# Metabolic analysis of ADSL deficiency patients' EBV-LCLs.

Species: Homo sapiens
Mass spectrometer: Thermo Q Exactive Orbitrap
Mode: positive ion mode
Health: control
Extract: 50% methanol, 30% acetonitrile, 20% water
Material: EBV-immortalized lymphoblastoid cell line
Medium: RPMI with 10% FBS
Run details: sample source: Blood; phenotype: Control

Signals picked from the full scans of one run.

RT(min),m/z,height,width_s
13.07,703.359,1.9e5,14
13.07,212.082,1.8e5,35
13.07,152.071,1.5e5,400
13.07,141.066,1.3e5,368
13.07,78.897,1.3e5,27
13.07,291.082,1.1e5,9
13.07,155.082,1.1e5,122
13.07,220.182,7.9e4,10
13.09,212.067,1.9e5,8
13.09,134.118,1.3e5,24
13.09,832.253,1.3e5,10
13.09,551.967,9.1e4,5
13.09,586.976,8.4e4,14
13.09,113.071,8.1e4,42
13.11,710.650,9.1e5,24
13.11,212.085,5.0e5,41
13.11,570.999,4.9e5,19
13.11,98.984,3.4e5,19
13.11,212.179,1.2e5,33
13.11,100.039,1.1e5,283
13.11,546.999,8.0e4,16
13.13,746.098,2.9e5,9
13.13,703.645,1.8e5,37
13.13,707.503,1.7e5,10
13.13,701.925,1.7e5,15
13.13,848.247,1.0e5,8
13.15,710.937,2.4e5,21
13.15,844.585,2.3e5,16
13.15,623.192,2.1e5,13
13.15,707.644,2.1e5,27
13.15,703.788,1.7e5,25
13.15,619.315,1.4e5,10
13.15,844.919,1.4e5,28
13.15,78.896,9.9e4,27
13.15,180.102,9.4e4,294
13.15,212.008,9.3e4,19
13.15,78.880,9.1e4,32
13.15,350.326,8.8e4,177
13.17,621.068,8.7e5,30
13.17,404.025,5.3e5,13
13.17,214.099,5.0e5,50
13.17,724.218,2.1e5,19
13.17,831.089,1.9e5,37
13.17,444.032,1.4e5,8
13.17,623.819,1.2e5,19
13.17,699.359,1.1e5,13
13.17,423.183,9.1e4,32
13.19,830.922,3.0e5,37
13.19,196.080,2.1e5,62
13.19,529.970,1.5e5,18
13.19,342.202,1.3e5,42
13.19,194.081,9.4e4,44
13.19,212.112,7.9e4,9
13.22,712.076,4.8e5,42
13.22,829.091,1.9e5,23
13.22,262.051,1.5e5,27
13.22,712.934,1.4e5,28
13.22,270.148,1.4e5,92
13.22,699.500,1.3e5,8
13.22,206.102,1.2e5,95
13.22,262.897,1.2e5,18
13.22,699.643,9.2e4,10
13.22,86.096,8.7e4,34
13.22,211.108,8.5e4,29
13.22,226.107,8.3e4,41
13.24,712.506,4.5e5,25
13.24,623.318,3.6e5,8
13.24,175.144,3.3e5,13
13.24,188.092,2.8e5,394
13.24,623.568,2.1e5,9
13.24,707.362,1.4e5,11
13.24,212.109,1.3e5,14
13.24,705.501,1.0e5,9
13.24,181.122,8.4e4,19
13.26,831.585,1.8e5,38
13.26,142.939,1.3e5,9
13.26,164.921,1.1e5,14
13.28,112.051,3.5e5,39
13.28,137.059,2.0e5,17
13.28,164.057,1.7e5,10
13.28,249.072,1.5e5,8
13.28,263.087,1.3e5,9
13.32,711.933,2.3e5,34
13.34,712.362,5.4e5,43
13.34,830.755,3.1e5,28
13.34,212.106,2.8e5,6
13.34,173.092,2.1e5,394
13.34,712.791,1.7e5,21
13.34,271.166,9.4e4,114
13.36,188.116,3.2e5,5
13.36,194.118,3.1e5,351
13.36,315.158,2.8e5,53
13.36,212.012,1.2e5,75
13.36,130.123,9.1e4,26
13.36,177.087,8.9e4,101
13.36,184.133,8.6e4,46
13.36,214.108,7.8e4,21
13.38,623.444,2.6e5,5
13.38,101.107,1.0e5,186
13.41,830.588,2.9e5,13
